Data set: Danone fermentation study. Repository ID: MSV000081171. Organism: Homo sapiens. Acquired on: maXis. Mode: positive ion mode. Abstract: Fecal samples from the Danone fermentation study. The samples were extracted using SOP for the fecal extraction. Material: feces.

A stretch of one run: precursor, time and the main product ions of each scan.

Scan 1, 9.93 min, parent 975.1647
101.0963:13 115.0730:6 117.0901:5 157.1214:6 175.1351:9 215.1445:5 233.1731:9 244.1697:4 273.1906:7 331.2265:4 389.2558:6 503.3265:4 505.3312:5 563.3725:6 619.4038:8 679.4632:10 737.4993:7 738.0140:4 796.5524:6 911.6279:4 951.6712:6 952.1594:13 952.6541:6 971.7351:6 972.1880:20 972.6938:27 973.1947:11 975.1639:100

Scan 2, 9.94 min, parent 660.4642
81.0312:17 87.0431:13 99.0797:26 101.0961:16 117.0922:43 157.1240:13 175.1317:13 227.8095:13 233.1740:27 267.1777:26 325.2184:17 331.2085:22 371.2432:18 380.2452:28 389.2514:25 409.2684:35 447.2990:29 448.3235:22 467.3103:17 505.3348:25 525.3564:17 563.3748:15 621.4196:24 657.4428:87 657.5457:17 657.7764:100 658.1093:82 658.4448:35

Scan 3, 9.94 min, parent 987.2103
87.0446:14 117.0909:14 337.1019:9 389.2468:9 429.2878:10 447.2920:18 505.3371:29 506.3344:12 563.3807:16 564.3812:11 621.4202:26 622.4187:14 679.4615:22 737.4360:8 737.5088:20 738.5042:12 793.5356:11 795.5463:26 796.5479:15 851.5751:9 853.5905:17 854.5866:9 902.6234:10 911.6292:17 983.1708:8 984.7277:13 985.2414:9 987.2079:100

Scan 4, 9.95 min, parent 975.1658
87.0452:14 117.0914:12 157.1201:5 175.1324:21 214.1406:4 215.1409:5 231.1583:5 233.1720:8 244.1655:6 273.1829:6 331.2156:5 389.7787:6 445.2778:7 505.3432:6 563.3939:6 621.4289:8 677.4391:5 679.4544:7 738.5088:5 795.5453:11 853.5894:8 911.6236:6 918.9750:5 952.1697:11 972.1770:12 972.6996:8 973.1988:18 975.1706:100

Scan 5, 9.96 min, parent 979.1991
117.0915:28 157.1193:10 175.1342:23 176.1341:11 215.1469:23 233.1754:21 273.1884:38 302.2094:16 360.2505:11 389.2628:10 447.3000:12 503.3195:16 505.3405:23 563.3907:14 619.4004:11 621.4233:17 679.4619:22 680.4717:10 737.5020:15 795.5460:13 796.5322:16 853.5922:16 969.6613:11 974.6667:48 975.1662:100 975.6719:79 976.1726:47 976.6788:12

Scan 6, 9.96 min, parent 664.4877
81.0316:44 99.0805:62 117.0906:100 157.1241:37 175.1336:49 186.1226:32 233.1757:55 247.8296:88 267.1762:62 273.1866:30 286.8594:31 302.2119:33 305.8717:43 344.9026:31 371.2417:48 389.2518:60 409.2622:50 438.2886:52 438.7940:41 447.2942:66 467.3071:34 467.8080:32 496.3290:48 505.3373:77 525.3486:31 563.3779:64 621.4202:50 661.4593:30

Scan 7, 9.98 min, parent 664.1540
81.0315:40 99.0796:68 117.0904:100 157.1045:38 175.1326:56 186.1242:55 215.1445:37 244.1678:48 247.8318:81 248.1622:49 267.1762:86 273.1847:50 286.8578:42 305.8702:48 325.2179:50 351.2243:53 389.2516:58 409.2662:61 409.7685:52 438.2867:70 438.7864:47 447.2932:76 467.3060:65 467.8073:43 505.3362:91 525.3520:48 563.3735:79 621.4208:83

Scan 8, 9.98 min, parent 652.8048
81.0302:3 87.0441:5 99.0789:2 101.0926:2 108.0859:7 115.0728:2 117.0916:11 157.1174:2 166.0169:2 166.1302:3 175.1325:9 186.1244:2 195.8037:3 215.1477:4 224.1673:2 233.1756:5 253.8441:2 325.2119:2 331.2289:2 337.0326:2 337.1049:100 338.1089:21 339.1060:2 340.1089:2 505.3337:3 563.3731:2 649.1119:3 649.4160:2

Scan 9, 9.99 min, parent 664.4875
81.0310:46 99.0812:62 117.0906:98 175.1323:66 186.1232:60 215.1474:57 233.1752:48 244.1666:63 247.8304:57 267.1772:90 273.1843:52 286.8609:47 305.8718:65 306.2047:48 325.2167:61 363.9110:42 371.2438:39 389.2539:71 409.2660:95 438.2900:97 438.7890:49 447.2932:100 467.3061:43 496.3347:57 505.3350:89 525.3500:49 563.3759:71 621.4177:73

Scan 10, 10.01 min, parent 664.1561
81.0305:46 87.0444:33 99.0803:50 117.0914:69 157.1232:32 175.1326:65 186.1246:46 247.8306:58 267.1758:47 273.1843:46 286.8586:36 305.8718:40 313.1995:33 325.2174:35 380.2448:32 389.2522:75 409.2673:53 438.2886:55 438.7903:34 447.2921:100 467.3074:35 496.3283:53 496.8332:34 505.3365:72 525.3519:31 563.3787:76 621.4188:89 622.4220:31

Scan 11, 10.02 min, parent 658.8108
81.0306:46 99.0804:67 117.0921:59 157.1204:24 175.1337:32 186.1246:32 244.1682:41 247.8311:47 267.1761:53 273.1875:32 305.8748:31 313.1974:26 331.2173:36 351.2257:33 380.2441:42 380.7477:30 389.2530:84 409.2644:64 438.2915:48 447.2930:86 467.3095:31 496.3332:100 496.8307:40 505.3368:64 525.3555:34 545.3662:34 563.3758:48 621.4175:39

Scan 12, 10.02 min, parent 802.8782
81.0302:8 87.0444:29 200.1225:20 213.1083:6 267.1889:9 287.1887:8 302.2071:7 319.2162:6 429.3073:6 445.2333:7 524.3499:7 667.4527:15 778.5499:6 783.5488:14 783.8614:25 784.2079:25 784.5486:12 795.5399:7 799.2221:7 799.5867:18 800.0298:6 800.0703:7 800.5577:51 800.6198:7 800.8788:26 801.0389:6 801.2281:41 802.8771:100

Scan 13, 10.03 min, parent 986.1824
81.0315:25 87.0436:67 99.0802:30 117.0909:37 175.1325:31 313.1989:24 389.2509:35 447.2920:36 505.3378:43 563.3796:83 621.4219:54 622.4238:26 679.4606:74 680.4627:38 737.5001:63 738.5112:29 795.5429:75 796.5453:41 853.5829:55 854.5975:32 911.6273:51 912.6296:23 965.6654:31 966.1643:38 966.6557:33 983.6972:24 984.2369:26 986.1904:100

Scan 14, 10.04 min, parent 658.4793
81.0306:60 87.0439:29 99.0814:58 115.0737:33 117.0908:72 157.1026:54 215.1429:43 228.8197:38 244.1709:37 247.8312:62 248.1644:79 267.1766:84 273.1919:35 305.8725:47 380.2463:60 380.7491:31 389.2483:52 409.2668:61 438.2933:52 438.7878:45 447.2971:100 467.3064:65 467.8081:62 496.8334:32 505.3347:68 554.3710:31 563.3788:48 621.4185:54

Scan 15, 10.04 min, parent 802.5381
81.0298:6 87.0433:16 117.0889:6 145.0912:6 157.1238:6 203.1259:7 233.1742:6 354.2471:6 414.2358:6 496.8208:8 612.4070:7 667.7763:9 679.4608:8 731.3218:6 783.5347:28 783.8800:25 783.9747:7 784.2031:16 795.5497:6 798.3473:6 799.5065:9 799.5527:11 799.6137:12 799.9393:6 800.2427:6 800.5526:34 800.8850:43 802.5427:100

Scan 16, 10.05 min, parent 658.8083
87.0437:36 117.0896:98 157.1215:40 175.1323:77 186.1249:35 215.1452:35 233.1718:50 244.1653:53 247.8271:100 248.1646:38 267.1795:75 273.1878:64 286.8596:73 313.2008:40 331.2075:45 351.2244:41 380.2480:86 380.7404:36 389.2485:70 409.2629:75 409.7752:36 438.2858:99 447.2914:95 467.3084:71 467.8148:38 505.3349:62 525.3467:58 621.4138:65

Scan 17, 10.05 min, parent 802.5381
81.0335:10 87.0431:27 101.0696:5 117.0881:10 200.1176:7 203.1288:11 271.1520:6 295.8569:6 337.1041:9 390.2457:7 417.2399:5 499.3695:7 667.4636:8 739.4969:6 783.5414:14 783.8770:23 784.2203:16 798.8865:6 799.5660:16 799.6137:10 800.0422:5 800.2147:5 800.4691:7 800.5578:22 800.6524:5 800.8825:24 802.5351:100

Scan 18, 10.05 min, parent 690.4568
87.0419:15 233.1724:8 365.1378:9 366.1411:8 441.9771:7 458.3111:7 463.3521:8 622.4125:8 629.0787:7 643.4456:7 649.1124:7 660.4586:8 666.0777:8 667.4538:100 667.7872:91 668.1281:79 668.4546:31 668.7781:9 686.7975:57 687.1290:25 687.4705:12 687.5173:15 687.7693:13 687.7978:21 688.1096:10 688.4471:7 688.5139:11 690.4637:20

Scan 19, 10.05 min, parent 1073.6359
175.1311:2 190.9655:2 337.1008:4 340.1832:2 596.7026:2 668.4643:2 876.5980:2 936.0120:2 949.5404:2 960.6451:2 966.1663:4 987.4354:2 988.1982:3 988.6693:14 989.0417:2 989.0802:3 989.1698:18 989.5214:2 989.6850:89 990.1856:100 990.5805:2 990.6877:54 991.0635:3 991.1921:24 991.6959:7 1069.7024:5 1070.4778:2 1073.6362:3

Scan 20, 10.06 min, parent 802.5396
87.0434:13 115.0746:7 175.1329:7 229.1408:4 302.1994:5 343.2482:6 371.2445:7 445.2794:7 487.3120:6 621.4095:5 667.7816:6 737.5018:5 782.0572:6 783.5409:17 783.8749:20 784.2200:11 795.5496:5 798.1609:5 799.4708:6 799.5728:15 799.6792:7 799.9106:5 800.0302:9 800.2321:5 800.5567:29 800.6277:9 800.8884:37 802.5429:100

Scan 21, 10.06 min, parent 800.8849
87.0438:20 261.1659:19 337.1038:24 338.1102:23 365.1351:21 387.2256:20 392.9287:18 409.2669:31 438.7899:21 467.3095:20 501.2929:19 559.5288:17 573.4020:18 583.3895:17 621.4267:21 641.9321:22 646.4171:26 667.4721:29 734.8205:19 735.4922:21 777.5342:21 783.5392:30 783.8666:36 797.5909:38 798.8799:29 798.9321:18 799.2365:39 800.8846:100

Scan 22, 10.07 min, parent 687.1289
81.0301:12 87.0455:12 101.0694:10 157.1058:10 175.1371:7 215.1479:8 244.1687:7 306.2074:13 350.7178:7 387.2372:10 417.7889:7 445.2787:7 447.2880:10 667.4573:100 667.7859:65 668.1257:39 668.4553:25 668.7898:8 683.5345:7 683.9310:7 684.4337:15 684.4818:19 684.7577:10 684.9950:7 685.1445:11 685.4319:90 685.5362:11 687.1299:53

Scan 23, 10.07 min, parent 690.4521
190.8994:6 255.2306:6 319.1832:7 325.2162:8 345.2456:6 375.2173:8 397.2948:8 600.3913:7 610.8687:7 643.4400:8 648.2695:7 667.3684:9 667.4529:56 667.7903:100 668.1228:36 668.4577:38 668.7903:8 669.1392:7 686.4542:16 686.7978:38 687.0703:7 687.1333:70 687.4736:39 687.5433:9 687.8032:32 688.1499:9 688.5128:11 690.4459:15

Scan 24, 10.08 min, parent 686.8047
81.0285:11 87.0428:8 117.0895:7 175.1326:12 243.1612:7 247.8305:11 302.2103:6 337.0966:11 389.2488:6 409.2660:9 505.3368:7 561.3599:6 621.4023:5 667.4628:72 667.7900:69 668.1258:37 668.4627:19 679.4733:6 680.4664:8 683.4689:9 683.5473:6 684.4822:17 684.6153:5 684.7971:9 685.1363:11 686.8024:100

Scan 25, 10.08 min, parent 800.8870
87.0436:39 99.0798:19 117.0921:23 233.1729:12 343.9000:16 365.1286:12 447.2831:13 485.2518:19 524.8585:15 667.4361:15 667.7903:12 668.1240:14 737.9512:12 765.4952:13 783.5449:24 783.8804:18 783.9396:15 795.5502:22 797.5663:22 797.6158:33 797.8171:13 798.5891:14 798.6410:20 798.9003:24 799.2213:35 800.8948:100

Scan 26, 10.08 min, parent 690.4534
99.0793:9 101.0660:8 115.0749:6 203.1313:6 247.9102:6 290.8373:6 365.1279:8 521.7429:7 586.4178:7 667.1158:10 667.4620:69 667.7892:100 668.0012:7 668.1254:67 668.4647:26 668.8041:6 672.8162:7 686.4565:21 686.8055:90 687.1392:73 687.4735:80 687.7592:10 687.8143:35 688.1247:8 688.1557:9 688.4734:15 688.5593:7 690.4501:9

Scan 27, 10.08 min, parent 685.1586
87.0482:39 115.0768:76 176.1336:25 248.8363:26 325.2200:77 337.1031:51 366.1435:65 380.2533:41 385.2390:51 387.2400:31 388.9508:26 525.3578:41 545.3582:35 563.3865:49 647.3514:28 667.4616:92 667.7919:55 668.1390:79 668.4751:29 679.4609:30 681.5685:32 681.7831:28 682.4869:38 683.1257:48 683.4731:49 685.1503:100

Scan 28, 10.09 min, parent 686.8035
99.0791:6 113.0641:5 157.1201:5 175.1363:5 190.8999:5 244.1676:5 271.1512:5 302.2083:7 325.2139:5 331.2254:6 445.2771:5 456.8302:5 563.3763:5 603.4130:6 643.4482:5 667.4494:30 667.7913:39 668.1241:16 668.7924:5 683.4574:10 683.5266:9 684.4435:12 684.5035:8 684.7515:5 684.8010:5 685.1210:5 686.8015:100

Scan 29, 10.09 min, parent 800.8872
87.0434:98 99.0799:36 115.0731:43 175.1344:32 200.1209:50 244.1577:32 258.1655:34 337.1026:70 398.7048:33 438.2930:63 447.3133:34 466.8137:34 583.3676:32 604.4289:31 663.4648:33 668.1296:55 735.4161:32 735.4949:37 737.4773:33 783.5415:51 783.8755:55 795.5435:34 797.5685:45 798.5486:33 798.9028:45 799.0677:47 799.2437:57 800.8931:100

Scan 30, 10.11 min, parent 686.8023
81.0321:5 175.1339:4 185.1159:4 186.1194:5 233.1757:4 244.1669:3 266.8387:3 273.1874:5 325.2224:3 331.2276:5 383.2609:4 437.2874:5 445.2951:4 563.3746:3 667.4531:14 667.7921:21 668.1342:8 668.4519:5 668.7896:4 679.4571:6 683.4375:5 684.4818:11 684.5725:4 684.8124:8 685.1541:10 686.8053:100
